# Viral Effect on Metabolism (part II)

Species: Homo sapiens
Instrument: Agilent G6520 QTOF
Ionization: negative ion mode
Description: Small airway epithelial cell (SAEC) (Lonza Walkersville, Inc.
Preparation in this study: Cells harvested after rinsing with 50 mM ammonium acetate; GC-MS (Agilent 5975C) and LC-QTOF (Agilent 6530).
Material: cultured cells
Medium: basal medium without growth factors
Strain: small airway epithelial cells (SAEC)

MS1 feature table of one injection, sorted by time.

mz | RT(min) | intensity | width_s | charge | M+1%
303.216 | 15.48 | 1.4e3 | 34 | - | -
263.104 | 15.48 | 1.2e3 | 31 | - | -
288.975 | 15.50 | 1.9e3 | 21 | - | -
287.225 | 15.50 | 1.5e3 | 12 | - | -
191.055 | 15.50 | 1.5e3 | 16 | - | -
312.990 | 15.50 | 1.4e3 | 8 | - | -
471.264 | 15.50 | 1.3e3 | 7 | - | -
464.297 | 15.50 | 1.3e3 | 10 | - | -
301.234 | 15.50 | 1.3e3 | 33 | - | -
325.177 | 15.50 | 1.2e3 | 29 | - | -
145.047 | 15.52 | 1.8e3 | 8 | - | -
194.986 | 15.52 | 1.4e3 | 24 | - | -
457.289 | 15.52 | 1.4e3 | 42 | - | -
210.915 | 15.55 | 1.5e3 | 14 | - | -
392.245 | 15.55 | 1.3e3 | 20 | - | -
281.249 | 15.57 | 2.0e3 | 115 | - | -
180.993 | 15.57 | 1.9e3 | 134 | - | -
199.170 | 15.57 | 1.3e3 | 49 | - | -
339.196 | 15.57 | 1.3e3 | 10 | - | -
173.079 | 15.58 | 2.1e3 | 34 | - | -
474.288 | 15.58 | 1.4e3 | 20 | - | -
225.079 | 15.60 | 1.1e3 | 10 | - | -
572.079 | 15.60 | 1.1e3 | 11 | - | -
297.204 | 15.62 | 1.6e3 | 17 | - | -
446.279 | 15.65 | 1.4e3 | 7 | - | -
278.154 | 15.65 | 1.3e3 | 52 | - | -
186.976 | 15.67 | 1.8e3 | 24 | - | -
431.274 | 15.67 | 1.6e3 | 49 | - | -
205.055 | 15.68 | 1.6e3 | 34 | - | -
511.310 | 15.68 | 1.3e3 | 17 | - | -
291.214 | 15.70 | 1.6e3 | 84 | - | -
179.021 | 15.70 | 1.1e3 | 11 | - | -
420.259 | 15.72 | 1.2e3 | 10 | - | -
144.993 | 15.73 | 2.3e3 | 12 | - | -
462.286 | 15.73 | 1.4e3 | 23 | - | -
225.073 | 15.75 | 1.6e3 | 7 | - | -
459.029 | 15.77 | 1.2e3 | 7 | - | -
392.241 | 15.77 | 1.1e3 | 19 | - | -
489.042 | 15.78 | 2.4e3 | 9 | - | -
291.099 | 15.78 | 2.0e3 | 24 | - | -
307.002 | 15.78 | 1.4e3 | 11 | - | -
266.149 | 15.78 | 1.3e3 | 10 | - | -
514.300 | 15.78 | 1.2e3 | 29 | - | -
321.205 | 15.78 | 1.2e3 | 22 | - | -
385.094 | 15.78 | 1.1e3 | 20 | - | -
450.316 | 15.80 | 2.3e3 | 8 | - | -
495.060 | 15.80 | 2.0e3 | 8 | - | -
287.232 | 15.80 | 1.3e3 | 11 | - | -
207.016 | 15.82 | 2.3e3 | 13 | - | -
160.963 | 15.82 | 1.9e3 | 12 | - | -
714.118 | 15.82 | 1.4e3 | 13 | - | -
531.091 | 15.82 | 1.4e3 | 10 | - | -
168.991 | 15.83 | 1.5e3 | 13 | - | -
541.034 | 15.83 | 1.5e3 | 12 | - | -
225.078 | 15.83 | 1.5e3 | 26 | - | -
193.984 | 15.83 | 1.2e3 | 9 | - | -
274.057 | 15.83 | 1.2e3 | 9 | - | -
720.104 | 15.83 | 1.1e3 | 13 | - | -
336.998 | 15.85 | 2.2e3 | 11 | - | -
579.073 | 15.85 | 2.0e3 | 9 | - | -
78.960 | 15.85 | 1.4e3 | 17 | - | -
339.033 | 15.85 | 1.2e3 | 8 | - | -
309.011 | 15.85 | 1.2e3 | 5 | - | -
579.065 | 15.87 | 1.7e3 | 9 | - | -
343.020 | 15.87 | 1.4e3 | 13 | - | -
369.071 | 15.87 | 1.3e3 | 10 | - | -
528.054 | 15.88 | 2.3e3 | 11 | 1 | 25
367.012 | 15.88 | 1.4e3 | 9 | - | -
171.099 | 15.88 | 1.2e3 | 25 | - | -
1074.187 | 15.88 | 1.1e3 | 7 | - | -
808.131 | 15.88 | 1.1e3 | 14 | - | -
171.068 | 15.92 | 2.0e3 | 12 | - | -
697.347 | 15.95 | 1.1e3 | 10 | - | -
455.097 | 15.97 | 2.1e3 | 11 | - | -
134.917 | 15.97 | 2.0e3 | 11 | - | -
288.953 | 15.97 | 1.7e3 | 9 | - | -
904.098 | 15.97 | 1.2e3 | 9 | - | -
198.955 | 15.97 | 1.1e3 | 17 | - | -
211.064 | 15.98 | 1.7e3 | 38 | - | -
782.133 | 16.00 | 2.1e3 | 12 | - | -
330.989 | 16.00 | 1.8e3 | 36 | - | -
405.033 | 16.00 | 1.3e3 | 8 | - | -
274.053 | 16.00 | 1.2e3 | 28 | - | -
502.348 | 16.00 | 1.1e3 | 17 | - | -
288.951 | 16.02 | 2.1e3 | 6 | - | -
156.948 | 16.02 | 1.8e3 | 46 | - | -
270.940 | 16.02 | 1.8e3 | 16 | - | -
325.024 | 16.02 | 1.5e3 | 11 | - | -
446.273 | 16.02 | 1.3e3 | 17 | - | -
88.989 | 16.02 | 1.2e3 | 7 | - | -
583.349 | 16.05 | 2.0e3 | 29 | - | -
515.292 | 16.05 | 1.3e3 | 33 | - | -
230.992 | 16.05 | 1.2e3 | 12 | - | -
325.020 | 16.07 | 1.5e3 | 15 | - | -
418.254 | 16.08 | 1.7e3 | 31 | - | -
369.047 | 16.08 | 1.4e3 | 12 | - | -
347.214 | 16.10 | 2.0e3 | 31 | - | -
210.972 | 16.10 | 1.4e3 | 21 | - | -
488.289 | 16.10 | 1.3e3 | 24 | - | -
699.428 | 16.10 | 1.2e3 | 92 | 1 | 48
